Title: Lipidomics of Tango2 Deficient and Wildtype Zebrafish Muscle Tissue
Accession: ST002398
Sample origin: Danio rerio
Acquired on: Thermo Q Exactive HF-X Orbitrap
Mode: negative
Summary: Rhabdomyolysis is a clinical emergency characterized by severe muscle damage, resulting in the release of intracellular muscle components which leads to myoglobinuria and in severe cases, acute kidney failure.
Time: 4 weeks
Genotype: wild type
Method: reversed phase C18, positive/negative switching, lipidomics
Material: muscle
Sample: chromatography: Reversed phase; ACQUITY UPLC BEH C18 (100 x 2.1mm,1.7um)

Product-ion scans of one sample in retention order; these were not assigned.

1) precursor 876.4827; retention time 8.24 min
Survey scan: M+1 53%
Peak;m/z;intensità
1;60.932;999
2;119.024;380
3;140.011;378
4;283.244;453
5;301.218;839
6;301.705;813
7;327.234;814
8;351.805;420
9;405.249;353
10;644.323;394
11;702.230;539

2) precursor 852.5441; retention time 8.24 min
Peak;m/z;intensità
1;60.928;213
2;78.958;161
3;152.995;111
4;157.844;84
5;213.015;298
6;245.901;81
7;277.218;999
8;301.220;159
9;307.228;531
10;449.905;92
11;702.143;140

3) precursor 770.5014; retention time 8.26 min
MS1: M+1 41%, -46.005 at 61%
Peak;m/z;intensità
1;60.930;199
2;60.933;311
3;203.180;190
4;217.088;178
5;232.097;164
6;247.169;802
7;255.233;999
8;283.841;185
9;516.410;190
10;702.057;318
11;723.703;206

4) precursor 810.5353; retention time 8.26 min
Peak;m/z;intensità
1;59.013;308
2;60.931;326
3;78.958;621
4;98.952;177
5;140.011;357
6;196.038;322
7;257.228;223
8;263.201;299
9;265.220;959
10;277.218;999
11;279.233;436
12;283.244;286
13;284.246;220
14;301.217;568
15;301.710;306
16;302.222;656
17;303.224;304
18;327.233;368
19;328.237;436
20;475.207;166
21;701.984;281

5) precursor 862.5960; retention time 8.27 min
Peak;m/z;intensità
1;60.928;999
2;206.829;339
3;213.014;747
4;301.705;768
5;321.378;323
6;353.945;360
7;494.959;318
8;520.634;363
9;614.812;345
10;702.326;364

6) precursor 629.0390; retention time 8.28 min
Peak;m/z;intensità
1;79.956;35
2;362.238;999
3;363.241;180
4;629.039;201

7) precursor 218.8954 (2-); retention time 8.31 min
Peak;m/z;intensità
1;53.248;118
2;57.896;128
3;60.930;134
4;60.933;207
5;96.230;130
6;109.812;114
7;114.123;119
8;120.058;113
9;132.990;276
10;142.992;189
11;154.992;287
12;157.885;126
13;158.892;333
14;160.842;456
15;167.223;121
16;170.034;162
17;170.987;504
18;171.004;157
19;174.990;999
20;175.037;361
21;178.993;781
22;190.992;423
23;198.981;856
24;199.000;921

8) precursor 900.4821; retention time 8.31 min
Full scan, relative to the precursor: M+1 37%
Peak;m/z;intensità
1;78.958;638
2;92.979;174
3;152.995;999
4;160.990;172
5;200.837;225
6;208.184;162
7;702.318;265
8;743.219;175
9;800.637;194

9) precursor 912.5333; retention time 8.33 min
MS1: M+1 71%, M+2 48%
Peak;m/z;intensità
1;77.911;182
2;78.958;223
3;129.856;217
4;203.214;217
5;283.244;617
6;327.234;999
7;562.818;197
8;645.847;212
9;702.911;481
10;857.629;261

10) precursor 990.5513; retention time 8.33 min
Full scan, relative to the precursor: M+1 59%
Peak;m/z;intensità
1;68.994;174
2;112.984;999
3;231.244;141
4;701.546;178
5;701.668;148

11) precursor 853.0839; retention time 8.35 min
Peak;m/z;intensità
1;84.004;55
2;152.995;78
3;177.812;58
4;213.015;91
5;232.916;62
6;261.289;66
7;277.218;418
8;301.218;100
9;307.228;210
10;327.239;74
11;397.741;68
12;420.014;64
13;566.457;73
14;853.087;999

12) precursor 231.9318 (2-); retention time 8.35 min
Peak;m/z;intensità
1;60.940;57
2;60.942;41
3;84.938;181
4;85.946;66
5;99.925;864
6;100.933;348
7;101.941;65
8;113.941;87
9;115.920;648
10;116.928;467
11;127.870;103
12;128.928;53
13;129.936;307
14;141.937;58
15;142.944;319
16;143.951;481
17;144.923;250
18;147.946;143
19;157.931;141
20;158.939;46
21;160.045;35
22;161.017;35
23;175.941;999
24;181.897;44
25;186.934;520
26;187.942;606
27;212.003;34
28;218.924;126

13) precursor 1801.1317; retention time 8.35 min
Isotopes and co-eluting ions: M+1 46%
Peak;m/z;intensità
1;137.666;83
2;138.628;84
3;219.004;462
4;224.069;118
5;231.934;94
6;261.545;104
7;283.244;181
8;284.246;102
9;327.234;999
10;328.235;231
11;552.307;174
12;862.547;199

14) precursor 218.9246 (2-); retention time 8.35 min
Peak;m/z;intensità
1;58.347;114
2;58.412;103
3;60.932;372
4;66.976;140
5;69.134;120
6;87.332;123
7;99.655;114
8;115.371;112
9;120.240;123
10;121.542;120
11;126.689;107
12;132.990;173
13;138.975;129
14;141.210;118
15;152.995;137
16;154.992;148
17;160.841;427
18;170.987;369
19;174.990;999
20;175.037;300
21;178.993;663
22;179.009;160
23;190.993;274
24;198.983;677
25;199.000;797
26;217.103;129

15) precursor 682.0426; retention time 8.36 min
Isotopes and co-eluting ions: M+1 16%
Peak;m/z;intensità
1;60.928;81
2;85.008;54
3;143.011;150
4;159.127;46
5;213.014;440
6;217.093;43
7;229.009;55
8;239.014;61
9;289.345;42
10;453.034;999
11;586.452;45
12;650.055;50
13;682.045;535

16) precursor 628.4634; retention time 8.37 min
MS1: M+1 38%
Peak;m/z;intensità
1;362.238;999
2;628.464;119

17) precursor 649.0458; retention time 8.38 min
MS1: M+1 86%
Peak;m/z;intensità
1;60.928;28
2;60.931;26
3;102.033;14
4;149.855;13
5;213.015;28
6;230.035;15
7;327.004;19
8;347.014;23
9;367.017;33
10;387.026;26
11;433.512;14
12;435.023;210
13;501.015;19
14;629.042;29
15;649.046;999

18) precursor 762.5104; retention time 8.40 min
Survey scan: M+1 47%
Peak;m/z;intensità
1;59.013;71
2;60.887;59
3;61.987;105
4;78.958;153
5;168.043;149
6;215.151;85
7;215.177;366
8;224.070;93
9;253.218;999
10;257.227;178
11;275.203;87
12;277.218;381
13;279.233;109
14;301.218;689
15;478.295;53
16;539.130;33
17;586.155;34
18;722.220;37

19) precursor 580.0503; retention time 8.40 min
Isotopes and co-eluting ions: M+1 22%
Peak;m/z;intensità
1;54.033;6
2;60.932;21
3;85.028;7
4;100.899;8
5;141.964;8
6;176.219;7
7;367.036;82
8;491.044;9
9;521.493;11
10;559.039;15
11;560.044;17
12;580.050;999

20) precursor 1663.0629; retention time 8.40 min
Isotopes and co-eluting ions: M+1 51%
Peak;m/z;intensità
1;140.011;101
2;196.038;156
3;215.047;496
4;215.073;755
5;277.217;999
6;278.219;232
7;283.242;329
8;284.245;89
9;327.233;694
10;328.234;136
11;411.334;89
12;474.264;129
13;517.264;85
14;681.481;96
15;784.493;118
16;785.501;92
17;850.102;88

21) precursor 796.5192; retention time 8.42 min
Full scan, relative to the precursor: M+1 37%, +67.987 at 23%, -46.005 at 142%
Peak;m/z;intensità
1;81.902;350
2;84.023;363
3;146.062;359
4;149.810;349
5;247.171;999
6;275.202;398
7;281.248;790
8;706.682;368

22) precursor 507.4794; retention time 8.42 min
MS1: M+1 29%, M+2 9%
Peak;m/z;intensità
1;60.933;19
2;73.005;7
3;165.014;8
4;230.886;7
5;371.803;8
6;377.989;8
7;486.991;9
8;507.479;999

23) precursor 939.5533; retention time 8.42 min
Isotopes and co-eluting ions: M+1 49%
Peak;m/z;intensità
1;253.064;483
2;308.172;492
3;390.734;459
4;401.939;601
5;703.526;999
6;832.284;525

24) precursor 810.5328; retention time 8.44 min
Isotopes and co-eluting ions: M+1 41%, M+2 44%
Peak;m/z;intensità
1;60.933;231
2;78.958;111
3;129.880;93
4;168.043;153
5;231.211;88
6;265.218;511
7;267.233;947
8;275.202;999
9;277.218;509
10;302.867;78
11;365.272;170
12;701.835;159

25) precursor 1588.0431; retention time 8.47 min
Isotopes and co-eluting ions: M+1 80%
Peak;m/z;intensità
1;126.539;91
2;196.039;139
3;277.218;999
4;283.242;287
5;301.604;110
6;327.233;598
7;407.412;102
8;711.478;144
9;784.500;280
10;870.929;122

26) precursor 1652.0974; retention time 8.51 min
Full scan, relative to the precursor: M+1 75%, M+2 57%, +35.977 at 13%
Peak;m/z;intensità
1;146.882;178
2;179.926;187
3;213.030;176
4;253.216;265
5;269.776;191
6;277.214;526
7;279.235;999
8;291.992;173
9;301.217;857
10;303.231;711
11;316.642;195
12;663.928;197
13;701.837;281
14;788.532;488
15;1544.316;230

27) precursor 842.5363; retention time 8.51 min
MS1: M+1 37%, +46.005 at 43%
Peak;m/z;intensità
1;60.930;269
2;78.958;216
3;168.043;157
4;252.776;103
5;277.217;154
6;283.245;361
7;293.990;83
8;301.703;339
9;307.228;999
10;327.234;655
11;379.868;96
12;701.715;163

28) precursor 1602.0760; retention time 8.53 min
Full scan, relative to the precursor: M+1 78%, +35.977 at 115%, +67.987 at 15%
Peak;m/z;intensità
1;253.216;745
2;277.218;999
3;279.232;571
4;301.215;478
5;303.234;296
6;604.790;189
7;652.899;197
8;712.313;565
9;738.511;259

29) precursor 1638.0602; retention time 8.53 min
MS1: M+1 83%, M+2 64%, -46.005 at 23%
Peak;m/z;intensità
1;122.564;81
2;140.011;191
3;199.078;82
4;218.987;274
5;229.195;105
6;277.214;101
7;283.243;606
8;327.235;999
9;403.790;81
10;524.282;141
11;1302.531;96

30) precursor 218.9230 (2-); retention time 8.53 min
Peak;m/z;intensità
1;51.836;107
2;60.933;292
3;62.614;110
4;97.872;118
5;132.990;279
6;152.995;114
7;154.993;208
8;158.893;146
9;160.841;157
10;170.987;383
11;174.990;999
12;175.037;256
13;176.079;111
14;178.992;769
15;179.010;129
16;190.993;334
17;191.688;122
18;198.981;603
19;199.001;584
20;199.018;186
21;205.451;115

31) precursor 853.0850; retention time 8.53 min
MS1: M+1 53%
Peak;m/z;intensità
1;60.931;260
2;78.958;162
3;277.216;181
4;352.728;181
5;385.862;153
6;512.735;178
7;702.140;262
8;853.092;999

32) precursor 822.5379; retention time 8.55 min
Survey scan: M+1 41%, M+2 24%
Peak;m/z;intensità
1;60.933;414
2;78.958;396
3;105.106;195
4;168.043;206
5;196.040;205
6;224.070;197
7;227.201;999
8;245.136;179
9;253.217;654
10;275.202;285
11;277.219;941
12;279.234;266
13;283.245;447
14;301.219;601
15;315.234;746
16;327.234;771
17;479.174;160
18;702.233;285
19;702.356;313

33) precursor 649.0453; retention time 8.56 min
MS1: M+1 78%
Peak;m/z;intensità
1;60.934;24
2;102.018;12
3;213.015;25
4;327.688;13
5;347.013;15
6;367.022;23
7;387.027;20
8;388.977;14
9;434.026;17
10;435.023;164
11;490.032;14
12;580.053;26
13;629.042;36
14;649.046;999

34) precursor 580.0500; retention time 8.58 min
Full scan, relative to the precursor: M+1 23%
Peak;m/z;intensità
1;55.994;7
2;59.013;57
3;60.941;16
4;151.148;8
5;301.709;36
6;367.035;86
7;491.042;16
8;511.052;12
9;540.047;9
10;559.038;10
11;560.034;19
12;580.050;999

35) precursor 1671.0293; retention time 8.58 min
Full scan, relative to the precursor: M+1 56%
Peak;m/z;intensità
1;126.074;43
2;127.534;42
3;140.011;125
4;196.038;161
5;213.519;46
6;218.990;152
7;219.017;81
8;219.994;47
9;229.196;68
10;283.243;594
11;284.246;90
12;327.193;53
13;327.234;999
14;328.235;303
15;352.431;44
16;419.406;42
17;524.278;95
18;834.515;73
19;1445.714;51

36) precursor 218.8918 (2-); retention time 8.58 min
Peak;m/z;intensità
1;51.900;96
2;53.793;80
3;54.407;97
4;56.592;90
5;57.417;88
6;60.882;105
7;60.886;269
8;64.628;79
9;73.095;84
10;98.166;91
11;147.035;95
12;154.992;169
13;158.893;116
14;159.892;119
15;170.987;367
16;174.990;809
17;175.038;211
18;178.993;356
19;190.993;247
20;198.982;402
21;199.000;631
22;199.017;121
23;215.163;999
24;215.189;409

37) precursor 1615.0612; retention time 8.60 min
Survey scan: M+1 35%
Peak;m/z;intensità
1;128.318;89
2;133.154;101
3;140.012;183
4;196.038;166
5;222.149;92
6;229.196;141
7;283.243;584
8;284.245;216
9;327.032;95
10;327.233;999
11;328.236;329
12;355.520;101
13;703.633;123
14;703.752;115
15;962.031;116

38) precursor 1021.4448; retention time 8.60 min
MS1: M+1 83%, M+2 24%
Peak;m/z;intensità
1;78.958;880
2;179.892;187
3;196.037;620
4;196.894;178
5;252.945;239
6;280.978;255
7;301.715;273
8;308.972;271
9;392.361;140
10;416.754;129
11;516.268;129
12;543.182;313
13;573.196;999
14;594.552;129
15;634.243;165
16;703.601;279
17;801.068;129

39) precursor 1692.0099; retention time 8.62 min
Peak;m/z;intensità
1;140.012;180
2;196.038;131
3;201.762;65
4;229.195;87
5;282.212;85
6;283.244;510
7;301.656;264
8;327.234;999
9;328.234;63
10;343.593;62
11;524.281;108
12;712.620;221
13;834.519;117
14;1420.425;76

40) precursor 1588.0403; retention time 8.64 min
Peak;m/z;intensità
1;122.733;66
2;174.340;79
3;190.507;66
4;192.804;64
5;205.043;73
6;206.752;69
7;215.327;999
8;283.242;322
9;301.702;100
10;327.233;684
11;444.038;78
12;524.280;93

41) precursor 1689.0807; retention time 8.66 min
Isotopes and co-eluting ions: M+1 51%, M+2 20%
Peak;m/z;intensità
1;130.028;119
2;165.238;170
3;215.994;154
4;283.242;495
5;327.233;999
6;328.234;293
7;488.198;126
8;702.295;176
9;1635.376;147

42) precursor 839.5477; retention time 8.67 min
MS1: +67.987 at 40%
Peak;m/z;intensità
1;59.013;196
2;60.934;283
3;61.987;163
4;78.958;451
5;133.948;99
6;168.043;262
7;224.070;145
8;283.243;176
9;284.247;187
10;301.220;218
11;303.233;999
12;304.236;871
13;327.235;281
14;328.236;227
15;329.249;144
16;383.268;110
17;699.260;104
18;702.076;141

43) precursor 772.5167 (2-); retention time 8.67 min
Peak;m/z;intensità
1;60.932;168
2;60.935;361
3;129.002;131
4;168.176;128
5;249.186;999
6;255.233;910
7;265.218;408
8;689.358;133
9;689.510;168
10;701.857;240

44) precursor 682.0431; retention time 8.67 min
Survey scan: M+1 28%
Peak;m/z;intensità
1;60.929;55
2;60.932;44
3;92.995;39
4;114.841;36
5;143.011;226
6;213.014;383
7;227.287;39
8;229.010;56
9;249.996;42
10;397.718;44
11;453.033;999
12;650.051;122
13;682.043;492

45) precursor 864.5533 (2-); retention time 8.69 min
Peak;m/z;intensità
1;60.929;794
2;60.932;999
3;74.205;464
4;149.699;479
5;173.639;519
6;213.014;840
7;264.135;572
8;362.542;552
9;701.690;682

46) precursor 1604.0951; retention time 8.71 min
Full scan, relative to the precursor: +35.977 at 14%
Peak;m/z;intensità
1;168.043;47
2;215.471;263
3;224.068;33
4;277.218;768
5;279.234;999
6;502.294;39
7;764.526;295

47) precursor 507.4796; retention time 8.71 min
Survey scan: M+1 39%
Peak;m/z;intensità
1;59.070;12
2;60.935;29
3;190.913;13
4;339.018;15
5;426.995;17
6;507.479;999

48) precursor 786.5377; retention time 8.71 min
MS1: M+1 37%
Peak;m/z;intensità
1;60.935;86
2;63.993;40
3;78.958;119
4;128.839;44
5;140.012;43
6;168.043;53
7;169.063;36
8;239.201;99
9;241.217;937
10;265.218;46
11;277.218;999
12;277.251;73
13;279.233;109
14;303.234;154
15;309.804;39
16;329.250;289
17;726.505;107

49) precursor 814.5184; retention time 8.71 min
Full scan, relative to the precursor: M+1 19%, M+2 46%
Peak;m/z;intensità
1;59.013;85
2;60.932;146
3;78.958;229
4;136.875;55
5;168.043;157
6;224.069;106
7;257.227;106
8;277.218;736
9;279.233;999
10;301.217;476
11;303.234;542
12;305.249;605
13;307.230;138
14;327.236;58
15;329.249;72
16;668.190;61
17;702.547;119

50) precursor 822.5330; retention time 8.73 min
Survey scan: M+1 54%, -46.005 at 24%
Peak;m/z;intensità
1;59.013;224
2;60.933;488
3;78.958;327
4;145.175;174
5;161.037;166
6;168.043;276
7;210.801;170
8;227.203;874
9;253.218;710
10;257.229;235
11;277.221;290
12;301.217;999
13;327.233;527
14;368.780;173
15;701.495;234
16;766.745;174

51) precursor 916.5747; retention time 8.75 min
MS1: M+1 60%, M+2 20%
Peak;m/z;intensità
1;78.958;238
2;105.112;141
3;112.985;363
4;168.044;197
5;283.244;430
6;301.220;192
7;321.244;999
8;327.234;668
9;710.093;232
10;710.224;364
